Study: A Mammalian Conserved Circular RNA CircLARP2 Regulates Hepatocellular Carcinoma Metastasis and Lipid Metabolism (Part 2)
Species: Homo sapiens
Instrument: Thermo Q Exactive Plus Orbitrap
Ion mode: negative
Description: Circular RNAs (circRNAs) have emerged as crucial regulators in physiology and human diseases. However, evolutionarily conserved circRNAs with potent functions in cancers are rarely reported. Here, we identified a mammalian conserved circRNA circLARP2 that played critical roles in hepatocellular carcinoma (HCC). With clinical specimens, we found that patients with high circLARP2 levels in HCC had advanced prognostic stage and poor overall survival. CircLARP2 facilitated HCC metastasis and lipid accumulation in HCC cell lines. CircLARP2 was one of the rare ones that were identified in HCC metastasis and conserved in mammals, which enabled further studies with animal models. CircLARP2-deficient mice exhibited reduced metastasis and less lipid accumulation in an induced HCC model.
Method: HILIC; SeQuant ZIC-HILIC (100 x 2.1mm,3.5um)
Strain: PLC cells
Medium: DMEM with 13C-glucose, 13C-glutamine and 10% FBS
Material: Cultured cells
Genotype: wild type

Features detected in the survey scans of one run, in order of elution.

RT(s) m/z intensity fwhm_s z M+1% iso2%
836 100.905 1.9e5 6 - - -
836 210.950 2.6e5 7 - - -
836 142.896 1.6e5 7 - - -
836 320.886 6.7e5 20 - - -
836 394.891 3.3e5 10 - - -
836 326.903 3.0e5 12 - - -
836 171.832 5.1e5 7 - - -
836 234.761 4.7e5 4 - - -
836 108.935 3.6e5 6 - - -
836 239.085 2.8e5 4 2 34 -
837 258.916 3.1e5 13 - - -
837 228.960 6.4e5 8 - - -
837 338.859 1.6e5 9 - - -
838 297.901 1.9e5 10 - - -
838 106.993 2.0e5 13 - - -
838 134.988 4.9e5 16 - - -
838 388.874 1.7e5 13 - - -
839 427.858 2.5e5 8 - - -
839 142.983 1.8e5 9 - - -
839 193.857 3.1e5 12 - - -
839 207.967 2.7e5 8 - - -
839 288.620 2.1e5 6 - - -
839 445.832 1.5e5 8 - - -
840 279.614 2.0e5 6 - - -
840 235.999 4.0e5 9 - - -
840 184.993 1.6e5 13 - - -
840 128.967 6.6e5 12 - - -
840 118.927 2.3e5 18 - - -
840 221.983 5.3e5 12 - - -
840 359.871 3.1e5 10 - - -
840 157.899 2.9e5 12 - - -
840 149.962 2.7e5 10 - - -
840 281.855 1.8e5 11 - - -
840 163.978 1.6e5 8 - - -
841 406.862 3.3e5 12 - - -
841 414.828 1.7e5 9 - - -
841 229.920 8.5e5 13 - - -
841 291.884 7.4e5 14 - - -
841 193.952 6.0e5 11 - - -
841 156.998 2.8e5 12 - - -
841 377.844 1.6e5 13 - - -
841 201.889 1.1e6 13 - - -
841 443.831 3.3e5 10 - - -
841 295.905 2.6e5 26 - - -
841 121.029 5.1e5 63 - - -
842 159.983 1.8e5 14 - - -
842 131.951 1.7e5 12 - - -
842 213.915 5.6e5 11 - - -
842 488.829 2.6e5 13 - - -
842 437.814 2.2e5 18 - - -
842 159.896 2.1e5 9 - - -
842 195.959 1.7e5 12 - - -
842 128.871 1.6e5 9 - - -
842 241.946 5.4e5 13 - - -
842 219.951 3.7e5 12 - - -
842 434.893 3.3e5 10 - - -
842 505.801 1.8e5 12 - - -
842 231.918 5.5e5 13 - - -
842 167.928 4.5e5 11 - - -
842 247.983 3.6e5 13 - - -
842 311.852 2.3e5 16 - - -
842 352.926 1.6e5 8 - - -
843 184.957 3.5e5 14 - - -
843 276.989 3.1e5 16 - - -
843 363.893 1.7e5 11 - - -
843 204.980 1.7e5 13 - - -
843 146.934 1.6e5 27 - - -
843 523.774 1.5e5 10 - - -
843 203.886 6.9e5 13 - - -
843 250.982 3.3e5 14 1 29 -
843 222.951 2.2e5 12 - - -
844 309.856 5.4e5 20 - - -
844 212.988 3.1e5 14 - - -
844 336.879 1.8e5 10 - - -
844 157.863 2.7e5 29 - - -
844 531.756 1.7e5 13 - - -
844 105.936 1.6e5 21 - - -
844 338.874 9.6e5 14 - - -
844 123.902 9.3e5 6 - - -
844 129.867 9.3e5 28 - - -
844 122.894 7.0e5 23 - - -
844 179.842 7.0e5 31 - - -
844 366.906 6.0e5 15 - - -
844 123.878 5.9e5 29 - - -
844 165.844 5.4e5 29 - - -
844 261.851 5.2e5 24 - - -
844 191.860 3.9e5 11 - - -
844 143.884 3.6e5 23 - - -
844 365.885 2.5e5 19 - - -
844 181.839 2.5e5 29 - - -
844 211.831 2.1e5 2 - - -
844 482.812 1.8e5 13 - - -
844 221.877 1.7e5 19 - - -
844 191.868 1.7e5 24 - - -
844 118.030 9.5e5 43 - - -
844 137.899 9.4e5 18 - - -
844 103.920 7.6e5 29 - - -
844 133.907 1.9e5 19 - - -
844 306.859 1.8e5 16 - - -
844 328.845 1.6e5 11 - - -
845 424.818 2.3e5 16 - - -
845 126.874 2.1e5 29 - - -
845 169.925 1.6e5 11 - - -
845 378.779 2.0e5 19 - - -
846 189.871 7.5e5 33 - - -
846 145.881 2.4e5 21 - - -
846 208.935 1.9e5 35 - - -
846 203.844 3.1e5 40 - - -
846 500.785 2.0e5 20 - - -
846 187.929 1.9e5 44 - - -
846 117.936 2.8e5 27 - - -
846 161.926 3.8e5 28 - - -
846 395.781 3.2e5 19 - - -
846 463.768 2.8e5 15 - - -
846 492.771 1.9e5 31 - - -
846 392.846 1.7e5 20 - - -
847 227.894 9.6e5 37 - - -
847 142.946 3.3e5 24 - - -
847 123.902 8.9e5 11 - - -
847 114.952 7.8e5 46 - - -
847 420.841 7.1e5 22 - - -
847 410.813 1.7e5 20 - - -
847 159.860 1.6e5 23 - - -
847 205.936 3.5e5 38 - - -
847 135.946 1.8e5 26 - - -
847 304.856 1.6e5 23 - - -
847 151.897 1.5e5 20 - - -
848 143.935 4.5e5 25 - - -
848 223.902 1.7e5 30 - - -
848 101.941 4.0e5 28 - - -
849 346.840 1.5e5 16 - - -
849 173.871 1.5e5 22 - - -
849 143.939 2.6e5 45 - - -
849 124.891 2.0e5 19 - - -
849 350.858 3.0e5 27 - - -
849 213.873 2.2e5 19 - - -
849 332.796 1.5e5 17 - - -
850 312.739 2.2e5 27 - - -
850 126.031 3.9e5 38 - - -
850 153.912 1.9e5 31 - - -
850 301.885 1.5e5 22 - - -
851 233.931 4.8e5 45 - - -
851 356.831 3.6e5 31 - - -
851 383.851 1.7e5 22 - - -
851 236.930 3.1e5 36 - - -
851 169.907 2.1e5 29 - - -
852 278.853 8.0e5 29 - - -
852 342.825 4.8e5 29 - - -
852 219.863 4.3e5 38 - - -
852 314.736 2.5e5 30 - - -
852 324.859 2.2e5 28 - - -
852 268.824 1.7e5 25 - - -
852 179.936 1.1e6 41 - - -
852 199.899 6.2e5 32 - - -
853 199.936 1.9e5 60 - - -
854 163.941 5.6e5 37 - - -
856 177.845 7.0e5 39 - - -
856 157.942 1.8e5 42 - - -
857 201.932 2.1e5 47 - - -
858 137.899 6.0e5 19 - - -
858 123.902 5.5e5 25 - - -
859 424.784 2.0e5 49 - - -
861 315.864 2.7e5 35 - - -
862 120.066 4.8e5 87 - - -
863 498.784 3.6e5 60 - - -
865 132.868 1.0e6 25 - - -
865 142.946 2.7e5 2 - - -
866 196.811 2.0e5 3 - - -
866 142.946 2.2e5 11 - - -
873 193.815 5.1e5 7 - - -
873 122.025 4.4e5 71 - - -
873 198.808 2.0e5 5 - - -
875 118.030 6.6e5 4 - - -
880 118.030 6.8e5 8 - - -
885 142.946 1.8e5 25 - - -
889 118.030 5.8e5 17 - - -
893 121.029 4.1e5 34 - - -
911 122.025 4.0e5 4 - - -
911 118.030 4.5e5 18 - - -
